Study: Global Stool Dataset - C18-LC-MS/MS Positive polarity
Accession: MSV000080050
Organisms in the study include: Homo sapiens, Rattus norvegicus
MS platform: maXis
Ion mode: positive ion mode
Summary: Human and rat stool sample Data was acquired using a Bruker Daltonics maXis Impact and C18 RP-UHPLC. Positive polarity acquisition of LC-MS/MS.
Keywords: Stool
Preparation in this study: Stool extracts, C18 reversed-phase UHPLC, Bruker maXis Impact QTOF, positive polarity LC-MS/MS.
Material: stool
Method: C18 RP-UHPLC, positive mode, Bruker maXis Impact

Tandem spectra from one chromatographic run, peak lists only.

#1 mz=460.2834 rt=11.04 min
strong (>30%): 460.286
medium (5-30%): 322.210 310.215 137.058 343.203 458.263 171.099 210.091 457.312 321.099 399.186 365.241 115.963 253.122 215.135 376.160 254.018 123.115 127.002 203.175 344.193 236.132

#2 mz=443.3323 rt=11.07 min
strong (>30%): 443.335
medium (5-30%): 335.167 307.170 181.127 388.053 261.058 135.084 159.116 219.021 341.170 147.044 165.092 309.155 69.011 229.092 379.217 197.126 276.110 107.073 347.156 311.240 353.421

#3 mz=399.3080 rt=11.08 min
strong (>30%): 399.307
medium (5-30%): 267.105 172.130 82.099 261.171 337.203 314.864 140.990 195.908 149.133 360.727 217.169 115.961 205.012 201.018 341.193 170.992 177.086 117.068 171.127 248.940 133.098

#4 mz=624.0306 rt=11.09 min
strong (>30%): 622.029
medium (5-30%): 540.005 477.987 393.967
weak (<5%): 475.993 289.945 455.986 558.020 413.978 457.981 624.029 331.953 541.009 333.945 269.939 329.955 415.976 267.945 165.089 371.962 245.933 351.960

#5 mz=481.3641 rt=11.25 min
strong (>30%): 481.363
medium (5-30%): 165.091 221.150 219.068 135.114 340.856 374.850 163.148 181.087 389.060 175.158 190.101 479.320 285.170 398.310 419.330 121.100 201.030 331.298 149.063 140.080 216.180

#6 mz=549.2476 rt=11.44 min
strong (>30%): 549.245
medium (5-30%): 521.258 421.238 277.212 461.214 139.077 522.255 523.205 433.205 148.154 197.128 147.113 497.321 546.245 314.109 172.096 182.121 456.352 229.071 224.131 355.213 525.276

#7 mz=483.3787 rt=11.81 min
strong (>30%): 483.379 481.364
medium (5-30%): 194.135 321.275 220.055 351.197 143.117 436.081 225.069 96.081 313.166
weak (<5%): 149.133 453.376 141.100 351.242 481.279 279.167 317.203 109.063 140.072 247.096 212.128

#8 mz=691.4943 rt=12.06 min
strong (>30%): 691.494
medium (5-30%): 402.165 188.105 337.216 143.069 258.869 283.260 406.241 184.056 537.736 323.229 132.990 380.261 558.401 485.340 263.237 455.091 124.085 232.068 468.237 597.329 347.267

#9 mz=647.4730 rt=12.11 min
strong (>30%): 647.467
medium (5-30%): 143.831 317.171 287.151 530.134 144.079 394.923 346.168 559.829 347.189 299.267 155.085 371.226 275.173 331.218 337.159 451.291 366.225 126.021 309.802 328.217 222.898

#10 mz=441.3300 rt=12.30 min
strong (>30%): 441.328 270.114 395.156 153.094 179.080 224.089 383.130 107.089 255.140 401.260 158.033 163.044 177.168 231.067 439.241 138.050 139.112 152.117 195.032 143.993 360.092 176.983

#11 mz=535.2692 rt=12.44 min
strong (>30%): 535.267
medium (5-30%): 435.252 447.213 507.273 268.944 508.278 506.227
weak (<5%): 461.234 434.249 462.229 449.235 463.244 152.996 448.214 463.295 473.224 433.230 165.090 337.736 284.953 353.038 481.818

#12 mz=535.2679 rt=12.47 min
strong (>30%): 535.270
medium (5-30%): 507.275 447.219 435.250 433.196 436.265 508.276 308.959
weak (<5%): 506.223 148.041 225.123 233.971 448.231 240.907 530.647 199.070 137.141 327.283 235.893 312.695 112.050 170.039
